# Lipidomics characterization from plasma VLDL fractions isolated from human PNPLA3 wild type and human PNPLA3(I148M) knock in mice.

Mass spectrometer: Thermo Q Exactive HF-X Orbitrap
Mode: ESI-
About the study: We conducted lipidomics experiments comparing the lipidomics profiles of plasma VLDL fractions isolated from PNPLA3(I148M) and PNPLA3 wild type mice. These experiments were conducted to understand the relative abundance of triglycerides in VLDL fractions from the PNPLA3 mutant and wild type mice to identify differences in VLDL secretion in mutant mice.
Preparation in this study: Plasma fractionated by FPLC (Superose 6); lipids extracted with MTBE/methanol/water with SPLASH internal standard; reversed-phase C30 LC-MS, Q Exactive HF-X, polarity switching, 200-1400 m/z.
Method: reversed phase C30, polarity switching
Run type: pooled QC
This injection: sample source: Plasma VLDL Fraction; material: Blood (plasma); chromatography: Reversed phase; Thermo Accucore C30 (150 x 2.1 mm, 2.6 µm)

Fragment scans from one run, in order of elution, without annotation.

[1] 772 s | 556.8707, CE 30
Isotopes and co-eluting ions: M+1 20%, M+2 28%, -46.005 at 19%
93.0167   999; 396.4394   765; 61.9854   757; 239.8930   757; 70.8876   718; 155.0881   647; 499.6777   612

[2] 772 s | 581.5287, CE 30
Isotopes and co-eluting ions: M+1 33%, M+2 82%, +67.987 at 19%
445.3188   999; 91.0209   790; 457.0560   735; 119.9518   720; 362.2365   718; 109.9376   694; 172.1680   664; 83.9763   613; 64.0582   604

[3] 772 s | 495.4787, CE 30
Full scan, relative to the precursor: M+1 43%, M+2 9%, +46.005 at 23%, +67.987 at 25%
495.4783   999; 59.0127   732; 465.4666   453; 451.4510   225; 335.7345   93; 87.0442   86; 276.9692   78; 160.0187   76; 300.9779   74; 63.9730   70

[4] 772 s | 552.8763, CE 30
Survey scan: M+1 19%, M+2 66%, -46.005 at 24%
91.0209   999; 199.1379   701; 88.0292   699; 419.1181   684; 84.9878   646; 537.4718   637; 59.0128   629

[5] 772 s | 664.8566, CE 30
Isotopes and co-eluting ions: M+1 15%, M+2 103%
158.9743   999; 100.9326   970; 115.9198   970; 322.7926   626; 141.9532   513; 112.1343   448; 141.0745   436

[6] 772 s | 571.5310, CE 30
210.3395   999; 302.5978   328; 210.3272   213; 130.2689   83; 122.3619   81; 122.0879   74; 221.4848   73; 173.5828   72; 56.2783   72; 187.6628   70; 50.8007   65; 170.1739   64; 54.0917   63

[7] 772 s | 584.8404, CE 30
93.0167   999; 248.1227   808; 273.2643   802; 543.8251   801; 115.9196   657; 136.8322   610; 133.1232   609; 153.0209   606; 147.1312   558

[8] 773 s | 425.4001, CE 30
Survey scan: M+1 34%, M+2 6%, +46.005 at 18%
425.3998   999; 59.0127   659; 395.3893   137; 379.3958   113; 357.3261   75; 292.3514   69; 277.1402   68; 419.8753   68; 348.2251   61

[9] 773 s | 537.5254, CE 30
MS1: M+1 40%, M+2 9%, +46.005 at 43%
59.0128   999; 537.5270   497; 507.5138   436; 91.0209   369; 196.2005   177; 352.8061   170; 77.9022   164

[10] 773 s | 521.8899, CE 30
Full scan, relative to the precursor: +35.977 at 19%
61.9872   999; 306.3413   607; 60.0755   488; 67.0587   482; 185.9617   474; 262.7970   460

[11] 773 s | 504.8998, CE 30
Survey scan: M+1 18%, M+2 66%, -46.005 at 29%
130.8574   999; 234.1258   920; 374.4504   906; 148.8388   889

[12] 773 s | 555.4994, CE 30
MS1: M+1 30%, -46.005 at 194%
555.4973   999; 93.0166   434; 61.9873   136; 223.0232   77; 168.0022   74; 141.0527   73; 213.1990   70; 116.9781   70

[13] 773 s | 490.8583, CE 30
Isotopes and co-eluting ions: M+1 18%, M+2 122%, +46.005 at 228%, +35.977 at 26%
403.9293   999; 50.0623   889; 486.6798   868; 62.0253   831; 184.9806   815; 234.0720   799

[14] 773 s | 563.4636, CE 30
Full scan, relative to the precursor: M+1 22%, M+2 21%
153.1509   999; 542.9069   960; 82.1078   932; 427.2732   912; 350.4332   881; 387.1489   866; 468.1532   857; 56.0129   765; 58.0067   720

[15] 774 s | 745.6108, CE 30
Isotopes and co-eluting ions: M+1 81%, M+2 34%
281.2486   999; 282.2519   745; 255.2329   444; 256.2364   298; 210.8700   296; 210.8572   168; 168.0427   66; 78.9580   58; 61.9873   54; 224.0697   52; 210.8486   49; 184.0444   41; 741.0255   40; 484.1763   40; 539.3964   40; 119.0563   38; 232.8785   36

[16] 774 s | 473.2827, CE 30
473.2823   999; 210.9021   300; 210.9148   44; 251.2139   34; 306.7345   28; 102.0984   28; 95.0210   26; 129.9906   25; 250.1016   24; 129.8931   23; 268.2150   23; 108.9968   22; 58.9865   20

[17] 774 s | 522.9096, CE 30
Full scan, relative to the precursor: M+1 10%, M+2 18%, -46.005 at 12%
59.0128   999; 482.3394   392; 75.0374   378; 155.9312   354; 101.9339   353; 274.3088   337; 476.1497   335

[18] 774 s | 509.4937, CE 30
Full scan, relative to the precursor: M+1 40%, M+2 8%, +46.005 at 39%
210.9081   999; 59.0127   949; 509.4935   645; 479.4823   415; 210.8977   211; 210.9250   150; 300.9191   90; 51.9938   86; 217.1606   77; 64.0624   76; 101.0228   75; 58.9889   74

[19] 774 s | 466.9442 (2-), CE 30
210.9890   999; 423.4200   886; 437.4371   417; 87.0441   220; 302.6075   187; 211.0028   148; 395.3906   132; 91.7764   96; 198.4114   95; 328.0172   86; 169.5392   85; 149.0906   81; 267.7021   81; 366.0896   80; 88.9112   77; 81.5191   77; 287.8088   77; 422.6380   76

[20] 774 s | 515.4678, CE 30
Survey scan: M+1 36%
204.1325   999; 380.9270   937; 150.0907   878; 211.9894   831; 326.6663   797; 85.0884   762; 135.8215   748; 96.1293   723; 51.0169   709; 124.0241   705

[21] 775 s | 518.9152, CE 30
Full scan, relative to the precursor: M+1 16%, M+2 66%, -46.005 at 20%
453.2285   999; 124.9287   820; 318.2776   779; 129.1565   751; 100.0328   679

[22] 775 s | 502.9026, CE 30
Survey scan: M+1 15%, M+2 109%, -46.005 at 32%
211.1501   999; 211.1372   805; 250.7253   171; 306.1609   161; 331.8586   158; 55.9418   153; 69.9754   141

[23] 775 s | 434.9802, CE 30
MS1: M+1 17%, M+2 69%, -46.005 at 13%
190.0208   999; 149.8547   913; 222.1103   857; 256.1788   775; 99.0328   769; 127.0372   766

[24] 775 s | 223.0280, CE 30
223.0280   999; 223.1338   9; 223.0903   7; 222.9582   6

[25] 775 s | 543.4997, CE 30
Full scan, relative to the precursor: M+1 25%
516.2690   999; 60.0199   997; 541.8609   939; 128.1165   935; 96.8659   928; 359.0855   896; 193.7768   870; 413.7054   860

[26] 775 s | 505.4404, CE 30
190.0112   999; 126.9754   995; 222.0840   987; 238.2818   930; 148.9489   832

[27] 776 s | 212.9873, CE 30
128.0091   999; 168.9885   525; 118.9232   268; 112.9845   145; 169.1222   65; 209.0058   56; 200.8176   53; 113.0749   52; 166.9935   52; 80.0889   46

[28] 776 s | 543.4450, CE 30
102.8801   999; 399.2299   960; 396.1484   951; 153.9560   948; 204.2170   921; 203.7682   906; 178.9473   877; 232.0014   857

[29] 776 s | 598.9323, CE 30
168.9578   999; 406.3152   998; 123.9596   959; 135.1091   951; 234.0065   912

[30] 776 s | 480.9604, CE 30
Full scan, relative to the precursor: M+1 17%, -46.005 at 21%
59.0127   999; 210.8643   567; 210.8777   242; 451.4520   226; 70.9796   71; 435.4589   70; 407.6516   67; 101.9987   67

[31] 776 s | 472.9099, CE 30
212.9795   999; 356.2881   179; 408.4926   159; 196.0895   159; 202.9677   159; 284.0895   155; 320.2063   152; 135.0777   151; 224.8563   150; 143.1756   148

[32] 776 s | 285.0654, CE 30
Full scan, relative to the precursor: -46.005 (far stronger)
223.0279   999; 212.9693   148; 72.9955   106; 56.9946   103

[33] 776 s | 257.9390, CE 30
257.9390   999; 128.0092   89; 247.0064   21; 167.9248   18; 145.9407   17

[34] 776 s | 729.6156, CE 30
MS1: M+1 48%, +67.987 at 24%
210.3401   999; 302.6068   152; 302.5869   135; 60.2022   72; 300.5683   67; 51.2242   67; 67.6872   64; 232.0995   63; 404.9830   63; 75.1525   60; 90.2163   59; 96.3345   55; 157.8511   54

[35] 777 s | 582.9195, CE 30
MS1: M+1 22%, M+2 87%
210.8794   999; 151.1410   111; 284.1158   109; 176.1509   108; 335.8608   102; 236.8104   97; 185.1102   97; 190.0639   96; 139.8513   95; 50.9894   91

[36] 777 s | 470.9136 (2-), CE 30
210.2413   999; 302.5903   159; 302.6108   85; 843.3012   74; 715.6038   65; 223.5745   65; 101.8115   63; 847.0308   62; 66.5460   62; 78.8782   61; 120.1123   58; 164.9453   58; 564.7074   57

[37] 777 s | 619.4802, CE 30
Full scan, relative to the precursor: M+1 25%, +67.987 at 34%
210.2298   999; 210.2056   433; 349.8490   413; 169.9186   333; 373.3369   332; 280.7865   322; 145.1782   317; 500.5672   314; 55.9291   304; 391.2001   282; 84.9951   279

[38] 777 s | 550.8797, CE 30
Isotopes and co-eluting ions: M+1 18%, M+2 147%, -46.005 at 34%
112.9842   999; 126.8831   991; 337.0599   959; 83.0911   868; 162.0715   855; 121.0993   802; 459.6856   787; 184.9514   777; 56.0140   712

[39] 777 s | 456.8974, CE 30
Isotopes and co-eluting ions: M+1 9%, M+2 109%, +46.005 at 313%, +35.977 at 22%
93.0168   999; 357.3033   693; 268.0484   638; 266.9655   631; 247.3057   629; 65.8831   585

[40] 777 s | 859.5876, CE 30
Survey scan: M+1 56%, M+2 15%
115.9197   999; 100.9326   757; 158.9744   701; 741.7710   150; 417.9155   149; 215.0122   148; 233.8387   146; 267.8533   141; 68.0964   141; 153.0506   137; 191.8025   136; 373.7433   136; 546.2074   136; 185.0457   135; 403.2389   128

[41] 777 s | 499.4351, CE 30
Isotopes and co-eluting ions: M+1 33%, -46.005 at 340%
499.4344   999; 93.0166   439; 479.4286   167; 157.8601   84; 242.2692   80; 54.9452   69

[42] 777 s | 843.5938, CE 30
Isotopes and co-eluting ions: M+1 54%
115.9196   999; 214.2297   938; 158.9747   615; 100.9326   546; 616.0594   210; 451.7951   199; 511.4353   197; 329.8816   196; 335.3611   187; 318.7162   176; 299.2224   166; 111.0059   165; 58.9360   150

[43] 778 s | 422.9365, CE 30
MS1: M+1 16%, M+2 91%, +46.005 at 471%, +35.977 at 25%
272.3091   999; 306.3611   946; 233.9744   880; 78.0832   826; 278.8969   820; 58.9093   790; 155.0808   789; 96.8650   777; 82.9546   748

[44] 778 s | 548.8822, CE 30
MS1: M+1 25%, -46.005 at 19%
129.1146   999; 117.0436   964; 261.7515   908; 123.8628   791; 117.0577   771; 206.0702   758; 197.8762   754

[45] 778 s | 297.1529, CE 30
297.1529   999; 211.8870   152; 281.0157   145; 149.0086   84; 264.9843   60; 232.9250   19; 218.9913   18; 140.1800   16; 153.0981   16

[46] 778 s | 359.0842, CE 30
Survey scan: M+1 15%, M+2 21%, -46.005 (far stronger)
91.0210   999; 275.7755   228; 263.7378   201; 119.8852   193; 51.0196   189

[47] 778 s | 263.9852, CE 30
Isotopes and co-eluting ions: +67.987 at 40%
128.0091   999; 61.9873   155; 212.1663   114; 162.0977   111; 156.9975   105; 56.0426   89

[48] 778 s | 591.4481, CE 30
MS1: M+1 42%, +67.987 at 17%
516.9838   999; 241.2511   992; 77.0108   969; 172.1274   919; 217.9915   896; 210.2657   850; 70.0873   844; 277.7736   810

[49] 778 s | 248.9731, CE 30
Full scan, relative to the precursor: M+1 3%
248.9731   999; 112.9846   6

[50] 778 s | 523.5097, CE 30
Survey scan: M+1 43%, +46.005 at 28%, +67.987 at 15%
212.1349   999; 523.5093   727; 59.0127   530; 479.4839   321; 493.4988   271; 207.0952   125; 137.0847   122; 91.1215   121; 123.1617   119; 85.8726   112; 97.0387   106; 74.8780   95

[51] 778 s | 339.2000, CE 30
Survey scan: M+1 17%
339.1998   999; 285.9117   48; 209.7934   46; 135.1775   37; 137.0431   36

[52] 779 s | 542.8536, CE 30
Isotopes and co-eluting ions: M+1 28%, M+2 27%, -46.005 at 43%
182.9618   999; 146.1226   981; 84.9709   933; 422.0634   933; 123.8500   889; 408.6621   887; 352.3828   869; 381.1197   828; 168.8988   827; 346.8736   805; 309.8530   798; 98.0966   758

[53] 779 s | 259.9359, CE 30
259.9362   999; 126.9045   52; 194.9606   48; 101.1207   42

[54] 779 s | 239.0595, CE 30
223.0280   999; 91.0210   49

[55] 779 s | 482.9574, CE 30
210.2403   999; 59.0127   193; 93.0877   61; 470.1381   58; 125.0335   57

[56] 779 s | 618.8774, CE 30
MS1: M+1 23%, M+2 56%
210.2523   999; 210.2397   553; 115.9197   280; 100.9327   128; 162.1018   118; 316.1113   111; 512.4418   108; 186.1768   106; 355.9902   99; 157.7991   95; 501.2752   93; 221.2178   92; 77.9363   90; 376.3009   83

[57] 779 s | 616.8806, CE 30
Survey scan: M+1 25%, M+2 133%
210.2442   999; 210.2229   852; 300.2880   429; 151.8231   393; 338.7325   357; 115.9194   356; 472.9176   334; 268.0833   305; 77.9730   303; 239.7264   290; 179.8838   287; 118.9782   286; 64.0907   278; 94.0404   274; 217.7700   270; 88.9518   261

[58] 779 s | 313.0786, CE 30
91.0210   999; 74.9897   63; 297.0465   42; 93.0002   23

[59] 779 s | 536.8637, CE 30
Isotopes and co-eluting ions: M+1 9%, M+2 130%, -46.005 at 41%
488.6542   999; 59.0127   977; 522.1191   897; 449.4012   896; 52.9101   828; 161.8846   811; 83.0104   803; 89.0775   801; 114.9432   789; 313.3397   783

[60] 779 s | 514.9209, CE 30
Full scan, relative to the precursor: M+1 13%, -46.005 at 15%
210.8065   999; 210.7937   337; 143.0637   132; 396.4453   117; 280.3305   111; 162.1177   104; 131.0886   103; 489.3420   98; 356.2016   98; 102.9676   97; 182.0097   94; 52.9421   93; 53.9483   92

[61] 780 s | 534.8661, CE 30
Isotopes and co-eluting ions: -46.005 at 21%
357.4303   999; 510.9761   767; 526.8124   746; 326.3345   716; 52.0464   711; 75.9084   696; 230.0978   693; 183.0994   688; 54.9133   681

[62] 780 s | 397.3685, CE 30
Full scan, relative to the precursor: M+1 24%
397.3684   999; 210.2061   963; 59.0127   767; 210.2191   525; 351.3632   129; 148.1768   99; 205.9957   99; 356.1346   98; 309.2107   96; 180.9789   95; 287.7253   92; 391.7208   86

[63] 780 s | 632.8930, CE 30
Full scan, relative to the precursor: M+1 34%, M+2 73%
115.9196   999; 100.8566   821; 100.9322   797; 452.9648   666; 545.6738   661; 372.0851   658; 453.0136   655; 204.9917   628; 84.0684   610

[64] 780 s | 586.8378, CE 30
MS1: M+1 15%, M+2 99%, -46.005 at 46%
448.3541   999; 368.4442   934; 231.2464   911; 130.8626   900; 170.9034   891; 187.0816   879; 372.3471   869; 80.0188   807; 60.0316   790

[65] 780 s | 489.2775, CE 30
283.1103   999; 210.7720   191; 462.3132   103; 145.1234   101; 313.1029   99; 106.0566   98; 112.9549   86; 170.1752   84; 104.9494   81

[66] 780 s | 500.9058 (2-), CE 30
210.2228   999; 210.2099   672; 302.5930   337; 431.6490   105; 846.6704   104; 72.5763   99; 113.7483   99; 81.5589   97; 89.4559   94; 83.9215   92; 109.5716   92; 77.5356   92; 468.7628   92; 77.0649   91; 81.2168   90; 83.2379   87

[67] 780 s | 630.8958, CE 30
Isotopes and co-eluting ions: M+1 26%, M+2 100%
115.9196   999; 158.9743   770; 197.2482   702; 450.2802   679; 312.0692   649; 574.2856   625; 458.6552   593; 79.0021   577; 373.7240   575; 90.0909   567; 296.7523   559; 358.8413   558; 279.3175   552; 104.0508   538; 107.0067   537; 556.0128   530; 155.9796   527

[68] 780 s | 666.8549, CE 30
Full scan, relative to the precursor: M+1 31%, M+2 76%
115.9196   999; 100.9324   782; 445.3598   461; 473.4796   380; 327.1431   371; 284.9268   366

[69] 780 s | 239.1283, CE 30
223.0280   999; 91.0209   64

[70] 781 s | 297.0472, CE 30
297.0469   999; 281.0163   277; 264.9851   130; 149.0087   107; 91.0877   36; 167.9985   30

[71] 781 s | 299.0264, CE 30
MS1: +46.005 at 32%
299.0263   999; 282.9955   531; 214.8645   426; 283.0113   131; 290.3090   109; 175.0442   99; 55.0802   98; 55.0756   81; 52.9465   79

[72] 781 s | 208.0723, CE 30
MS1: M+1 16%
166.0614   999; 208.0724   104; 149.0090   98; 65.0227   54; 109.8424   54

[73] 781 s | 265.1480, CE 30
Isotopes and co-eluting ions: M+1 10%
265.1479   999; 96.9589   173; 257.1810   62; 231.8651   53; 73.9824   48; 63.0424   47; 59.9668   46; 128.0090   45

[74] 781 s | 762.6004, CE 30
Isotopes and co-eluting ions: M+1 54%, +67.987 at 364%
61.9873   999; 212.9192   323; 212.9067   125; 661.3915   78; 629.9456   66; 248.9803   65; 166.8591   64; 86.1079   62; 58.0219   61; 105.0528   61
